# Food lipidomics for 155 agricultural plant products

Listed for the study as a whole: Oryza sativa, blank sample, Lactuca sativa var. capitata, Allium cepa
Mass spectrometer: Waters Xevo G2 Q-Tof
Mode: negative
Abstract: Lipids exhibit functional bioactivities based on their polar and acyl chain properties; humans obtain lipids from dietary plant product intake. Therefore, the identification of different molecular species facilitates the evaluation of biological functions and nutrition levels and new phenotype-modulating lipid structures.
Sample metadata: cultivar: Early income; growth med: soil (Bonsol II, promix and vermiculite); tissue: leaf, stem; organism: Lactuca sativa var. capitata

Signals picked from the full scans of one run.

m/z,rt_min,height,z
1019.802,8.31,5.1e2,-
123.057,8.31,3.0e2,-
769.425,8.31,1.7e2,-
698.484,8.31,2.9e2,-
563.585,8.31,2.8e2,-
734.459,8.31,2.2e2,-
485.283,8.31,1.9e2,-
692.441,8.32,2.3e2,-
137.037,8.32,1.6e2,-
144.881,8.33,5.2e2,-
691.435,8.33,3.0e2,-
791.417,8.33,2.2e2,-
669.447,8.33,5.5e2,-
564.579,8.34,1.6e2,-
589.599,8.34,5.9e2,-
794.435,8.34,3.2e2,-
951.522,8.34,1.9e2,-
748.620,8.34,1.8e2,-
756.427,8.34,1.7e2,-
672.468,8.36,6.9e2,1
694.453,8.36,6.1e2,-
697.492,8.36,5.5e2,-
195.811,8.36,3.1e2,-
842.597,8.36,1.6e2,-
792.425,8.36,3.5e2,-
123.054,8.36,2.3e2,-
127.049,8.36,2.2e2,-
734.470,8.37,2.2e2,-
182.837,8.37,2.3e2,-
938.548,8.38,3.1e2,-
769.433,8.38,3.1e2,-
162.839,8.38,1.7e2,-
791.417,8.38,2.8e2,-
683.632,8.39,5.6e2,1
197.809,8.39,3.6e2,-
106.040,8.39,2.9e2,-
127.053,8.39,1.6e2,-
322.714,8.39,2.8e2,-
226.898,8.39,1.6e2,-
757.443,8.40,2.1e2,-
1021.830,8.40,3.9e2,-
670.459,8.41,4.3e2,-
691.440,8.42,2.5e2,-
125.036,8.42,1.6e2,-
699.505,8.43,2.0e2,-
146.968,8.43,1.8e2,-
729.431,8.43,1.7e2,-
694.466,8.43,5.1e2,-
770.419,8.43,2.5e2,-
322.718,8.43,2.1e2,-
758.474,8.44,3.2e2,-
753.431,8.44,2.3e2,-
1011.805,8.44,1.9e2,-
780.440,8.44,1.9e2,-
142.886,8.44,2.2e2,-
195.815,8.44,2.1e2,-
148.055,8.44,1.8e2,-
320.716,8.45,3.2e2,-
698.482,8.45,2.2e2,-
485.282,8.45,3.4e2,-
219.845,8.45,1.6e2,-
951.514,8.45,1.6e2,-
670.444,8.46,3.6e2,-
195.807,8.46,1.9e2,-
187.943,8.46,1.8e2,-
127.050,8.47,2.4e2,-
739.460,8.47,3.8e2,-
106.040,8.47,1.9e2,-
672.461,8.47,5.0e2,-
938.544,8.47,2.0e2,1
791.408,8.49,2.1e2,-
137.006,8.49,1.9e2,-
691.428,8.49,5.8e2,-
322.717,8.49,2.0e2,-
694.454,8.50,4.9e2,-
756.444,8.50,2.4e2,-
764.465,8.50,1.8e2,-
696.463,8.50,5.8e2,-
778.441,8.50,1.8e2,-
670.456,8.51,4.3e2,-
699.487,8.51,2.4e2,-
169.877,8.52,1.8e2,-
769.437,8.52,2.9e2,-
199.806,8.52,2.8e2,-
136.050,8.52,1.6e2,-
694.446,8.52,5.4e2,-
673.480,8.52,3.3e2,-
734.468,8.52,2.0e2,-
106.042,8.54,2.3e2,-
791.423,8.54,2.6e2,-
124.056,8.55,1.7e2,-
829.713,8.55,3.3e2,-
142.881,8.56,3.2e2,-
769.431,8.56,2.6e2,-
697.473,8.57,4.8e2,-
144.884,8.57,3.2e2,-
139.051,8.57,1.7e2,-
221.844,8.57,2.1e2,-
830.727,8.57,1.8e2,-
955.609,8.58,2.5e2,-
142.885,8.58,2.3e2,-
146.879,8.58,1.6e2,-
106.042,8.58,2.5e2,-
938.534,8.58,2.4e2,1
937.543,8.59,2.4e2,-
320.721,8.59,2.3e2,-
793.438,8.59,4.4e2,-
697.488,8.59,3.9e2,-
951.512,8.60,1.9e2,-
691.445,8.60,2.4e2,-
142.884,8.60,3.2e2,-
148.047,8.60,2.6e2,-
791.421,8.60,2.0e2,-
226.897,8.61,1.6e2,-
939.548,8.61,1.6e2,-
756.447,8.61,3.1e2,-
793.423,8.61,2.4e2,-
769.441,8.62,3.8e2,-
322.709,8.62,2.7e2,-
734.453,8.62,2.7e2,-
123.058,8.63,2.6e2,-
729.425,8.63,2.3e2,-
187.939,8.64,4.5e2,-
938.538,8.64,2.2e2,-
937.528,8.64,2.1e2,-
197.810,8.65,2.3e2,-
138.070,8.65,2.0e2,-
187.944,8.65,1.9e2,-
180.837,8.66,5.2e2,-
136.052,8.66,1.7e2,-
691.437,8.67,3.7e2,-
670.451,8.67,3.7e2,-
791.421,8.67,3.1e2,-
148.053,8.67,1.7e2,-
669.447,8.68,5.1e2,-
672.464,8.68,5.6e2,-
182.836,8.68,2.7e2,-
937.544,8.68,5.0e2,-
127.051,8.68,2.6e2,-
219.844,8.68,2.2e2,-
758.449,8.69,3.7e2,-
320.718,8.69,3.3e2,-
322.714,8.70,3.1e2,-
734.466,8.70,2.7e2,-
197.809,8.70,3.7e2,-
698.484,8.70,2.7e2,-
939.551,8.70,3.1e2,-
691.423,8.70,2.0e2,-
123.055,8.71,2.1e2,-
106.041,8.71,2.1e2,-
146.966,8.71,2.0e2,-
144.881,8.71,4.0e2,-
199.803,8.71,3.7e2,-
938.539,8.71,2.4e2,-
769.442,8.72,2.1e2,-
137.011,8.72,3.1e2,-
1047.839,8.72,2.4e2,-
124.052,8.73,2.6e2,-
142.882,8.73,3.6e2,-
617.636,8.74,3.4e2,-
756.435,8.74,3.2e2,-
758.470,8.74,3.9e2,-
320.721,8.74,3.3e2,-
148.052,8.74,2.3e2,-
226.898,8.75,4.7e2,-
107.020,8.75,1.6e2,-
673.473,8.75,3.6e2,-
322.717,8.75,3.1e2,-
144.884,8.76,3.1e2,-
106.044,8.76,2.2e2,-
107.026,8.76,1.8e2,-
938.528,8.76,1.7e2,-
106.040,8.77,2.4e2,-
219.849,8.77,2.4e2,-
670.454,8.77,4.7e2,-
150.070,8.77,1.9e2,-
221.844,8.77,1.8e2,-
187.942,8.77,3.8e2,-
199.806,8.77,2.0e2,-
937.531,8.78,3.6e2,-
673.485,8.78,2.3e2,-
697.478,8.78,5.4e2,-
694.459,8.78,4.9e2,-
197.809,8.78,3.8e2,-
815.409,8.79,2.4e2,-
127.049,8.80,4.4e2,-
699.498,8.80,3.9e2,-
144.880,8.80,3.6e2,-
670.463,8.80,2.8e2,-
791.428,8.80,2.0e2,-
758.461,8.81,2.0e2,-
732.440,8.81,1.8e2,-
870.624,8.82,1.8e2,-
485.289,8.82,1.7e2,-
130.043,8.82,1.6e2,-
322.716,8.83,3.2e2,-
1050.845,8.83,2.1e2,-
226.897,8.84,2.2e2,-
791.413,8.84,2.2e2,-
781.448,8.84,2.0e2,-
